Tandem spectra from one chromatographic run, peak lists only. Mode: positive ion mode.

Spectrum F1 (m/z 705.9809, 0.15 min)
Peak m/z: 644.010; 705.980; 645.014; 602.023; 686.975
Height: 100; 30; 19; 11; 5

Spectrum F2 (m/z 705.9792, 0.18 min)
Peak m/z: 644.012; 602.023; 705.975; 645.014; 690.003; 582.015; 540.004; 691.009
Height: 100; 21; 16; 15; 10; 7; 6; 4

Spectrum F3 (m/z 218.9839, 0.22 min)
Peak m/z: 148.062; 160.062; 202.109; 136.061; 149.063; 119.034; 98.974; 162.076; 161.062; 187.084; 186.076; 120.037; 104.107; 154.124; 121.050; 176.094; 126.093; 185.081
Height: 100; 46; 17; 12; 7; 7; 4; 3; 3; 3; 3; 3; 3; 3; 2; 2; 2; 2

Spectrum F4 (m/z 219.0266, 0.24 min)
Peak m/z: 148.062; 160.062; 202.109; 136.062; 119.035; 149.064; 121.051; 162.078; 185.084; 187.086; 161.062; 98.975
Height: 100; 53; 14; 11; 10; 6; 5; 4; 4; 4; 3; 2

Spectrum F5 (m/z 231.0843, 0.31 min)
Peak m/z: 142.087; 229.155; 70.065; 231.084; 114.056; 152.058; 128.070; 124.077; 96.080; 170.084; 140.106; 143.088; 98.974; 152.988; 126.092; 110.977; 185.132; 136.991; 184.105; 116.070; 114.091; 150.990
Height: 100; 80; 20; 14; 13; 10; 7; 7; 6; 6; 6; 5; 5; 4; 4; 4; 4; 3; 3; 3; 3; 3

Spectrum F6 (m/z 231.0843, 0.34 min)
Peak m/z: 142.086; 229.155; 70.066; 231.084; 98.976; 143.087; 96.081; 114.055; 170.078; 110.974; 124.075; 128.070; 98.059; 128.988; 172.100; 99.978; 170.994; 114.088; 83.007; 100.075; 214.144; 101.060
Height: 100; 78; 25; 13; 12; 10; 9; 9; 7; 7; 7; 6; 6; 4; 4; 4; 3; 3; 3; 2; 2; 2

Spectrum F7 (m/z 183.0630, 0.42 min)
Peak m/z: 148.039; 97.969; 166.054; 167.044; 113.964; 138.056; 150.054; 98.975; 168.047; 176.979; 112.077
Height: 100; 27; 13; 11; 10; 9; 8; 7; 6; 6; 5

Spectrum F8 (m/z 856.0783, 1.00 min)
Peak m/z: 235.058; 644.009; 236.060; 645.014; 237.068; 235.022; 233.085
Height: 100; 31; 11; 4; 3; 3; 2

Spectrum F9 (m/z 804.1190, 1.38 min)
Peak m/z: 183.099; 181.085; 184.102; 644.008; 182.085; 645.013
Height: 100; 52; 11; 10; 5; 4

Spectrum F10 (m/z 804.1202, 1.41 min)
Peak m/z: 183.100; 181.085; 644.010; 184.103; 165.089; 182.088; 185.077
Height: 100; 48; 12; 8; 4; 4; 3

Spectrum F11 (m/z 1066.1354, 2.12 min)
Peak m/z: 445.112; 644.012; 446.117; 645.006; 223.093
Height: 100; 78; 28; 14; 5

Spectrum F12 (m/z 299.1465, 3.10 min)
Peak m/z: 185.081; 153.055; 299.147; 98.976; 110.974; 124.990; 170.058; 169.050; 194.058; 154.063; 167.069; 158.996; 281.137; 170.996; 197.079; 125.060; 177.055; 186.084; 283.049; 185.011; 297.131; 179.070
Height: 100; 64; 52; 32; 31; 28; 28; 28; 23; 23; 20; 19; 18; 17; 16; 15; 15; 15; 15; 14; 13; 13

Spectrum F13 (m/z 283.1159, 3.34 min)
Peak m/z: 283.115; 265.141; 281.135; 172.060; 266.146; 144.065; 165.090; 247.136; 177.140; 105.070; 189.054; 95.051; 145.101; 123.083; 233.074; 149.098; 124.087; 281.099; 93.070; 81.070; 215.059; 146.100
Height: 100; 89; 33; 15; 12; 10; 7; 7; 7; 5; 5; 4; 4; 4; 4; 4; 4; 3; 3; 3; 3; 3

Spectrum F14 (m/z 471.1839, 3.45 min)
Peak m/z: 471.184; 234.090; 283.152; 469.244; 469.197; 441.167; 259.075; 227.107; 281.140; 469.158; 185.038; 442.179; 179.071; 133.063; 140.068; 195.063; 237.035; 283.124; 202.044; 113.021; 175.076; 201.036
Height: 100; 31; 21; 17; 13; 11; 10; 9; 9; 9; 7; 7; 7; 7; 6; 6; 6; 6; 6; 6; 6; 6

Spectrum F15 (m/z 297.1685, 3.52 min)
Peak m/z: 297.168; 181.050; 295.151; 295.114; 149.063; 145.064; 295.068; 279.171; 109.065; 157.059; 131.088; 125.064; 173.096; 121.100; 251.097; 191.106; 185.060; 141.066; 131.047; 149.098; 201.008; 251.175
Height: 100; 17; 16; 10; 7; 6; 6; 6; 6; 5; 5; 5; 5; 4; 4; 4; 4; 4; 4; 4; 4; 4

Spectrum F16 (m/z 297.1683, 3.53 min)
Peak m/z: 297.169; 295.153; 149.061; 295.112; 213.044; 181.047; 121.067; 141.068; 145.101; 279.169; 145.063; 193.081; 187.066; 107.050; 173.057; 237.161; 163.076; 95.088; 102.091; 130.060; 131.050; 175.062
Height: 100; 25; 13; 9; 9; 8; 8; 8; 8; 8; 7; 7; 7; 7; 7; 7; 7; 7; 6; 6; 6; 6

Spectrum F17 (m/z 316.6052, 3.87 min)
Peak m/z: 249.112; 167.071; 98.975; 149.060; 159.082; 187.075; 110.976; 151.039; 128.986; 231.105; 158.997; 181.053; 177.055; 161.097; 204.078; 219.103; 181.087; 189.092; 116.986; 188.080; 214.015; 175.074
Height: 100; 82; 78; 56; 55; 48; 44; 41; 30; 28; 26; 26; 25; 20; 19; 19; 19; 18; 18; 15; 15; 15

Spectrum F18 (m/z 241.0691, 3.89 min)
Peak m/z: 221.165; 193.171; 222.169; 239.177; 194.173; 95.060; 82.053; 81.072; 152.142; 81.044; 96.070; 91.054; 181.053; 133.100; 135.082; 137.100; 123.082; 128.062; 151.124; 124.094; 95.085; 221.127
Height: 100; 36; 27; 17; 9; 8; 7; 5; 5; 5; 5; 5; 5; 5; 4; 4; 4; 4; 4; 4; 4; 3

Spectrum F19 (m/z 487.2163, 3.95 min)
Peak m/z: 487.216; 335.096; 267.157; 485.269; 181.049; 151.039; 268.160; 467.258; 140.068; 355.173; 484.260; 265.146; 468.200; 211.091; 140.108; 164.073; 336.094; 136.078; 283.114; 161.064; 468.260; 243.089
Height: 100; 11; 9; 7; 3; 2; 2; 2; 1; 1; 1; 1; 1; 1; 1; 1; 1; 1; 1; 1; 1; 1

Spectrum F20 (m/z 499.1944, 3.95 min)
Peak m/z: 267.157; 181.050; 499.195; 253.141; 497.272; 268.163; 497.238; 496.279; 149.058; 137.061; 325.091; 155.070; 182.051; 207.065; 339.080; 225.081; 151.038; 166.083; 271.099; 495.264; 189.089; 409.227
Height: 100; 80; 55; 27; 23; 17; 15; 11; 8; 8; 8; 5; 5; 4; 4; 4; 4; 4; 4; 4; 4; 4

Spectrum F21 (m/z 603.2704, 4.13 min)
Peak m/z: 415.165; 263.081; 245.071; 227.060; 416.169; 395.205; 181.051; 246.074; 417.170; 307.153; 433.178; 264.085; 233.076; 441.155; 211.170; 228.063
Height: 100; 52; 48; 30; 21; 6; 6; 5; 5; 4; 4; 4; 3; 3; 3; 2

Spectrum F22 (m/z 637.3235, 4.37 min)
Peak m/z: 344.174; 637.324; 343.167; 345.177; 469.257; 512.240; 470.261; 513.243; 346.179; 468.251
Height: 100; 49; 37; 21; 20; 15; 8; 5; 3; 3

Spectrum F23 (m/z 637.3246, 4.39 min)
Peak m/z: 344.174; 343.167; 637.324; 345.177; 469.258; 512.241; 470.263; 513.243; 346.181
Height: 100; 35; 34; 21; 16; 12; 6; 4; 3

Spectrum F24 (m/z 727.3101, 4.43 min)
Peak m/z: 303.087; 304.091; 151.040; 293.187; 168.103; 305.092; 180.102; 367.211; 294.191; 285.078
Height: 100; 18; 12; 8; 3; 3; 2; 2; 2; 2

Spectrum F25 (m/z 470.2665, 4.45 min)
Peak m/z: 345.182; 470.267; 467.261; 346.185; 166.087; 468.269; 126.091; 285.160; 180.103; 468.230; 449.253; 156.077; 344.173; 303.172; 347.189; 178.085; 140.068; 83.085; 286.165; 152.071; 167.090; 451.263
Height: 100; 51; 27; 24; 17; 16; 7; 6; 6; 6; 4; 4; 4; 3; 3; 3; 3; 3; 2; 2; 2; 2

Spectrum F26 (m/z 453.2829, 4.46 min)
Peak m/z: 453.283; 451.232; 451.266; 414.302; 297.159; 435.275; 433.220; 330.178; 433.256; 140.070; 450.221; 436.239; 137.059; 450.259; 435.237; 436.271; 393.229; 249.149; 163.075; 434.253; 251.125; 395.203
Height: 100; 45; 41; 6; 3; 3; 3; 3; 3; 2; 2; 2; 2; 2; 2; 1; 1; 1; 1; 1; 1; 1

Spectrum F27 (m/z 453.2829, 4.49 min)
Peak m/z: 453.283; 451.232; 451.264; 330.181; 435.273; 433.230; 450.255; 167.071; 335.144; 450.220; 435.236; 393.109; 271.145; 436.272; 251.128; 183.101; 151.077; 139.075; 331.188; 335.176; 249.149; 151.039
Height: 100; 54; 51; 7; 4; 4; 3; 3; 2; 2; 2; 2; 2; 2; 2; 2; 2; 2; 1; 1; 1; 1

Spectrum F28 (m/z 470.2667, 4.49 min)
Peak m/z: 467.262; 345.182; 470.266; 468.263; 346.187; 449.251; 156.076; 166.088; 135.079; 451.271; 351.177; 126.093; 344.176; 450.257; 285.159; 128.072; 267.156; 180.101; 209.119; 140.071; 347.187; 125.096
Height: 100; 90; 57; 45; 24; 17; 11; 10; 9; 8; 7; 7; 6; 6; 6; 6; 5; 5; 5; 5; 5; 5

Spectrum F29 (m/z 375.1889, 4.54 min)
Peak m/z: 375.189; 204.064; 137.060; 151.041; 148.075; 373.170; 206.042; 205.067; 109.065; 181.049; 315.158; 331.193; 171.117; 176.106; 107.048; 295.100; 191.070; 233.112; 95.086; 161.097; 125.098; 165.054
Height: 100; 81; 11; 10; 10; 8; 6; 5; 5; 5; 5; 5; 4; 4; 4; 4; 4; 4; 4; 4; 4; 4

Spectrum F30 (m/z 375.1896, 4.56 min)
Peak m/z: 375.186; 204.063; 263.127; 137.060; 205.067; 167.070; 148.076; 373.165; 125.096; 145.103; 111.081; 133.101; 107.085; 329.145; 123.080; 123.046; 163.114; 373.129; 149.096; 355.259; 157.101; 151.076
Height: 100; 93; 14; 10; 9; 9; 9; 9; 8; 8; 6; 6; 6; 6; 6; 6; 5; 5; 5; 5; 5; 5

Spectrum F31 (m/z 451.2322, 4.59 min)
Peak m/z: 451.234; 449.252; 449.217; 430.331; 433.258; 435.272; 431.337; 433.220; 335.146; 325.161; 434.260; 251.126; 273.221; 167.071; 337.160; 293.134; 177.091; 448.197; 309.127; 395.204; 161.095; 163.076
Height: 100; 48; 39; 27; 11; 11; 10; 9; 7; 6; 5; 4; 4; 4; 3; 3; 3; 3; 3; 3; 3; 3

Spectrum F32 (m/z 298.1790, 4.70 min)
Peak m/z: 166.087; 285.162; 126.092; 83.086; 178.087; 152.072; 213.139; 272.153; 180.102; 225.140; 212.131; 124.077; 271.144; 211.123; 286.165; 122.097; 270.136; 226.147; 273.160; 148.076; 160.078; 134.097
Height: 100; 94; 75; 50; 36; 35; 35; 31; 30; 29; 26; 23; 19; 19; 19; 14; 14; 13; 12; 11; 10; 10

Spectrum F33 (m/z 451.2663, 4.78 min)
Peak m/z: 451.268; 449.251; 430.331; 449.219; 431.336; 433.258; 431.206; 435.272; 433.223; 335.181; 151.077; 335.148; 123.081; 161.133; 273.221; 323.180; 309.131; 432.339; 435.237; 393.187; 128.071; 279.156
Height: 100; 42; 24; 23; 12; 8; 8; 5; 5; 5; 4; 4; 4; 4; 4; 4; 3; 3; 3; 3; 3; 2

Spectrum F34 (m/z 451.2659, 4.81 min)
Peak m/z: 451.267; 449.252; 325.156; 430.334; 326.159; 431.209; 431.335; 433.260; 335.184; 335.149; 245.139; 433.221; 125.097; 309.131; 151.076; 393.223; 310.132; 333.168; 227.131; 435.268; 126.092; 448.203
Height: 100; 51; 50; 19; 11; 9; 9; 8; 7; 6; 5; 4; 4; 4; 4; 3; 3; 3; 3; 3; 3; 3

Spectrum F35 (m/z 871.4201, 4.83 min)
Peak m/z: 871.419; 748.339; 684.378; 749.345; 305.072; 685.379; 700.372; 579.240; 593.333; 275.176; 686.388; 366.219; 468.249; 750.342; 594.339; 580.245; 701.374; 559.299; 456.157; 575.286; 392.200; 306.073
Height: 100; 43; 35; 18; 17; 16; 10; 8; 7; 6; 5; 5; 5; 5; 4; 4; 4; 4; 3; 3; 3; 3

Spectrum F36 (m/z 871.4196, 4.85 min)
Peak m/z: 871.419; 593.337; 748.341; 684.377; 468.251; 594.342; 305.070; 685.386; 749.344; 700.367; 579.239; 469.251; 344.177; 750.342; 451.235; 701.383; 275.176; 575.286; 595.340; 366.218; 392.200; 394.216
Height: 100; 43; 39; 38; 27; 20; 18; 17; 17; 11; 10; 8; 8; 6; 5; 5; 5; 5; 4; 4; 4; 4

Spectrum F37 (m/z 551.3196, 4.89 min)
Peak m/z: 551.317; 549.302; 548.340; 493.280; 423.249; 125.097; 299.172; 435.229; 335.187; 535.319; 533.304; 433.226; 533.271; 143.107; 349.200; 393.229; 97.064; 298.163; 297.162; 455.314; 351.185; 436.247
Height: 100; 72; 11; 10; 9; 7; 7; 7; 7; 6; 5; 5; 5; 5; 5; 5; 4; 4; 4; 4; 4; 4

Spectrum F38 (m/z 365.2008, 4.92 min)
Peak m/z: 166.088; 148.076; 363.216; 363.182; 231.150; 194.083; 273.161; 195.096; 135.069; 138.093; 136.076; 149.079; 222.115; 349.200; 259.143; 176.071; 134.059; 167.087; 347.185; 109.101; 110.061; 159.118
Height: 100; 70; 68; 37; 36; 33; 19; 15; 14; 14; 12; 12; 12; 11; 10; 10; 10; 10; 9; 8; 8; 7

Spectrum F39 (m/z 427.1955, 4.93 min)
Peak m/z: 427.196; 301.192; 425.216; 425.249; 209.079; 302.196; 424.236; 351.215; 123.081; 300.184; 125.097; 126.092; 95.088; 105.071; 265.105; 149.098; 210.081; 109.066; 121.065; 253.106; 211.094; 352.219
Height: 100; 51; 49; 36; 29; 14; 14; 13; 11; 8; 7; 7; 6; 6; 6; 5; 5; 5; 5; 4; 4; 4

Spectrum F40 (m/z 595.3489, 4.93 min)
Peak m/z: 595.347; 593.331; 470.267; 345.182; 471.271; 300.184; 592.318; 346.186; 167.071; 425.268; 479.266; 455.266; 353.195; 301.188; 379.216; 537.304; 299.176; 577.342; 468.254; 575.318; 166.089; 381.222
Height: 100; 55; 46; 31; 20; 16; 8; 7; 5; 5; 4; 4; 4; 4; 4; 4; 3; 3; 3; 3; 3; 3

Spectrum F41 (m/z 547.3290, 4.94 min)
Peak m/z: 298.170; 422.243; 297.161; 545.316; 545.267; 272.153; 423.247; 299.172; 420.228; 271.147; 435.240; 167.069; 435.202; 225.140; 251.126; 531.292; 424.252; 493.267; 489.245; 421.229; 183.100; 393.224
Height: 100; 44; 34; 31; 28; 28; 25; 25; 23; 13; 9; 9; 8; 8; 8; 8; 8; 8; 8; 8; 8; 8

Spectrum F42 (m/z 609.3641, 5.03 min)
Peak m/z: 609.362; 484.283; 607.314; 359.197; 180.103; 485.286; 319.167; 303.172; 606.336; 360.203; 607.217; 410.135; 395.206; 551.286; 167.071; 181.107; 486.287; 553.299; 393.225; 267.164; 124.077; 493.244
Height: 100; 98; 54; 54; 47; 32; 21; 19; 13; 12; 11; 8; 8; 7; 6; 6; 6; 5; 5; 5; 5; 5

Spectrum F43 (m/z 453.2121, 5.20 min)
Peak m/z: 453.211; 451.267; 251.128; 433.259; 309.171; 335.184; 450.257; 209.079; 291.159; 235.094; 293.138; 434.260; 393.225; 245.072; 159.118; 265.107; 231.053; 125.097; 227.059; 195.103; 349.199; 249.068
Height: 100; 68; 8; 7; 7; 7; 6; 5; 4; 3; 3; 3; 2; 2; 2; 2; 2; 2; 2; 1; 1; 1

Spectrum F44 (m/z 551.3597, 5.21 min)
Peak m/z: 549.305; 426.277; 301.193; 427.281; 300.183; 435.239; 335.148; 548.294; 493.279; 302.196; 251.127; 335.181; 393.186; 299.178; 153.091; 453.282; 548.350; 409.222; 531.298; 533.307; 126.092; 151.072
Height: 100; 94; 57; 34; 20; 13; 10; 10; 10; 10; 9; 8; 8; 8; 7; 7; 7; 7; 6; 6; 6; 5

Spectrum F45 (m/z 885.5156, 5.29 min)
Peak m/z: 885.516; 760.428; 468.253; 761.436; 883.502; 343.167; 593.338; 762.434; 594.339; 344.170; 435.273; 425.249; 427.229; 483.266; 466.231; 475.270; 481.258; 469.261; 467.255; 456.257; 636.343; 445.218
Height: 100; 13; 12; 10; 10; 10; 9; 4; 4; 4; 3; 3; 3; 3; 3; 3; 3; 2; 2; 2; 2; 2

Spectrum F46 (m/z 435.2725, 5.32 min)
Peak m/z: 435.272; 433.255; 433.224; 417.264; 293.137; 414.338; 291.196; 418.269; 135.082; 171.117; 419.239; 251.183; 335.181; 347.221; 319.155; 249.150; 121.101; 235.094; 143.087; 165.092; 123.081; 432.241
Height: 100; 39; 37; 14; 6; 4; 4; 4; 3; 3; 3; 3; 3; 3; 3; 3; 2; 2; 2; 2; 2; 2

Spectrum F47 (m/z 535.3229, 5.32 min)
Peak m/z: 535.321; 533.309; 533.281; 419.205; 419.242; 517.315; 532.265; 125.095; 477.249; 251.123; 379.211; 207.101; 519.292; 532.319; 319.153; 107.086; 249.151; 435.240; 519.327; 517.276; 335.152; 477.284
Height: 100; 54; 41; 9; 8; 5; 5; 4; 4; 4; 4; 4; 4; 3; 3; 3; 3; 3; 3; 3; 3; 3

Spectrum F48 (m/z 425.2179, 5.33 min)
Peak m/z: 425.216; 423.239; 423.200; 422.260; 422.235; 249.146; 145.104; 163.112; 125.096; 147.081; 137.097; 151.113; 119.086; 165.092; 179.107; 125.063; 205.127; 147.117; 111.082; 95.051; 153.092; 167.069
Height: 100; 53; 18; 15; 12; 10; 8; 7; 6; 6; 6; 6; 5; 5; 5; 5; 5; 5; 5; 5; 4; 4

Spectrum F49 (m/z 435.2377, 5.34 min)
Peak m/z: 435.238; 433.258; 433.222; 245.140; 227.129; 171.102; 125.097; 189.112; 293.137; 97.102; 235.133; 417.229; 417.264; 415.240; 377.156; 175.112; 107.088; 172.108; 135.079; 251.182; 397.225; 235.096
Height: 100; 48; 41; 25; 23; 17; 16; 7; 7; 5; 5; 5; 4; 4; 4; 4; 3; 3; 3; 3; 3; 3

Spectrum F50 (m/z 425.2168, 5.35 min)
Peak m/z: 423.236; 425.218; 422.266; 422.230; 125.097; 249.147; 163.113; 145.101; 149.094; 161.096; 407.247; 173.138; 227.130; 175.111; 135.082; 209.119; 95.085; 159.119; 97.064; 107.089; 119.087; 133.100
Height: 100; 50; 17; 12; 12; 11; 9; 9; 9; 9; 9; 8; 8; 7; 7; 7; 7; 6; 6; 6; 6; 6

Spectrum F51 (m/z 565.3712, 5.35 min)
Peak m/z: 565.372; 563.357; 562.345; 447.273; 351.179; 163.075; 349.201; 545.341; 125.097; 550.336; 157.094; 549.296; 279.160; 363.180; 165.088; 167.070; 305.176; 365.194; 563.210; 547.290; 191.108; 365.224
Height: 100; 90; 12; 5; 4; 4; 4; 3; 3; 3; 2; 2; 2; 2; 2; 2; 2; 2; 2; 2; 2; 2

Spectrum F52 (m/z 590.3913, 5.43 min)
Peak m/z: 227.129; 590.393; 399.240; 245.137; 587.312; 125.098; 160.134; 477.252; 475.233; 588.315; 379.209; 189.117; 171.103; 535.297; 229.144; 435.238; 99.080; 405.192; 153.093; 142.124; 149.097; 421.225
Height: 100; 62; 50; 43; 33; 31; 28; 25; 22; 21; 19; 18; 18; 16; 16; 16; 15; 15; 15; 15; 15; 15

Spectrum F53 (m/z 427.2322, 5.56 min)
Peak m/z: 427.232; 425.251; 425.218; 107.087; 125.098; 155.106; 229.074; 249.152; 93.073; 424.236; 141.091; 121.099; 167.110; 111.081; 227.129; 159.116; 137.095; 424.267; 209.119; 267.118; 203.145; 157.103
Height: 100; 19; 18; 7; 7; 5; 4; 4; 4; 4; 4; 3; 3; 3; 3; 3; 3; 3; 3; 3; 3; 3

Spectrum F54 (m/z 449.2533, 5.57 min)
Peak m/z: 449.252; 447.239; 447.271; 351.217; 193.122; 191.105; 249.147; 137.059; 433.255; 137.097; 109.102; 391.219; 123.082; 125.096; 333.209; 145.100; 307.153; 393.228; 389.231; 107.086; 151.075; 135.081
Height: 100; 47; 43; 16; 13; 10; 9; 8; 7; 7; 7; 6; 6; 6; 6; 6; 5; 5; 5; 5; 4; 4

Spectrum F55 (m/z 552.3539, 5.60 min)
Peak m/z: 552.353; 549.308; 549.374; 290.214; 550.312; 550.379; 335.187; 533.310; 291.216; 308.223; 207.104; 292.227; 382.266; 245.139; 125.097; 493.273; 163.112; 534.351; 393.224; 149.095; 251.125; 123.043
Height: 100; 42; 35; 26; 21; 20; 14; 9; 6; 6; 6; 6; 6; 6; 5; 5; 5; 5; 5; 4; 4; 4

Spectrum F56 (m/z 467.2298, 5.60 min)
Peak m/z: 465.282; 467.228; 465.251; 225.111; 267.121; 464.277; 281.138; 211.097; 259.158; 267.160; 245.139; 464.239; 153.092; 123.081; 323.181; 145.102; 135.082; 165.090; 249.112; 125.098; 449.246; 123.040
Height: 100; 69; 64; 15; 14; 12; 12; 11; 9; 9; 8; 7; 7; 7; 7; 7; 7; 6; 6; 6; 6; 6

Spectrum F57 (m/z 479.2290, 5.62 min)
Peak m/z: 479.227; 477.283; 477.251; 476.271; 249.112; 165.090; 121.100; 123.081; 133.103; 153.093; 293.136; 459.276; 135.117; 417.251; 135.081; 419.198; 109.103; 193.122; 177.088; 291.163; 305.142; 167.108
Height: 100; 40; 33; 6; 5; 4; 4; 4; 4; 4; 3; 3; 3; 3; 3; 3; 3; 3; 3; 3; 3; 3

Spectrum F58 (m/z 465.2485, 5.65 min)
Peak m/z: 463.268; 465.247; 462.328; 249.111; 125.097; 403.209; 305.138; 217.144; 462.256; 421.251; 123.045; 405.223; 349.201; 279.158; 191.110; 149.096; 462.219; 111.080; 227.126; 123.118; 447.238; 135.118
Height: 100; 96; 47; 30; 10; 9; 8; 7; 7; 7; 7; 6; 6; 5; 5; 5; 5; 5; 5; 5; 5; 5

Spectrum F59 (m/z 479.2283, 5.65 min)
Peak m/z: 477.281; 479.229; 477.252; 165.092; 476.292; 107.085; 476.273; 235.134; 149.097; 95.086; 265.142; 179.107; 461.260; 221.116; 109.101; 461.284; 99.045; 163.113; 209.078; 151.075; 183.103; 149.058
Height: 100; 99; 72; 14; 12; 11; 11; 8; 7; 7; 7; 6; 6; 6; 6; 6; 6; 6; 6; 6; 6; 6

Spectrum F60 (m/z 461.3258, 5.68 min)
Peak m/z: 461.327; 459.240; 459.272; 121.101; 95.086; 445.260; 149.061; 163.113; 119.086; 249.111; 419.277; 157.104; 135.117; 163.074; 347.191; 403.208; 405.229; 125.096; 305.138; 189.095; 259.155; 209.119
Height: 100; 33; 28; 11; 11; 10; 10; 9; 8; 8; 8; 7; 6; 6; 6; 6; 6; 6; 6; 6; 6; 6

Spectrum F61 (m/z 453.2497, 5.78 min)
Peak m/z: 453.248; 451.270; 209.117; 265.141; 450.254; 433.259; 163.113; 95.087; 450.296; 267.122; 159.119; 351.215; 147.116; 165.090; 135.118; 109.065; 121.102; 211.095; 291.165; 195.101; 151.074; 227.129
Height: 100; 87; 24; 18; 14; 10; 10; 9; 8; 8; 6; 6; 6; 5; 5; 5; 5; 5; 5; 5; 5; 5

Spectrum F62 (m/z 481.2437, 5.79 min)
Peak m/z: 479.267; 481.241; 478.249; 95.086; 478.289; 123.055; 109.102; 249.150; 161.135; 133.103; 155.108; 145.103; 163.074; 149.097; 107.085; 237.115; 177.091; 163.114; 193.125; 137.062; 147.118; 461.256
Height: 100; 57; 15; 14; 13; 12; 12; 12; 12; 11; 11; 11; 10; 10; 10; 9; 9; 9; 9; 8; 8; 8

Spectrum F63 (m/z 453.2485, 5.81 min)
Peak m/z: 453.248; 451.269; 265.143; 209.116; 450.289; 450.257; 433.256; 135.117; 95.087; 335.182; 267.123; 163.113; 149.099; 125.097; 145.103; 211.096; 381.319; 133.102; 107.086; 227.128; 109.101; 159.120
Height: 100; 86; 18; 16; 15; 14; 11; 10; 8; 8; 7; 7; 7; 6; 6; 6; 6; 6; 5; 5; 5; 5

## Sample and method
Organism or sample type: Homo sapiens
Mass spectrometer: maXis
Preparation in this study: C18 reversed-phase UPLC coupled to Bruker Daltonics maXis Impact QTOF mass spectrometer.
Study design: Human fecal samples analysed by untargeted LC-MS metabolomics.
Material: feces
Method: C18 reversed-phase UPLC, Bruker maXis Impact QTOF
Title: ONR - Human- QTOF
Keywords: human, fecal
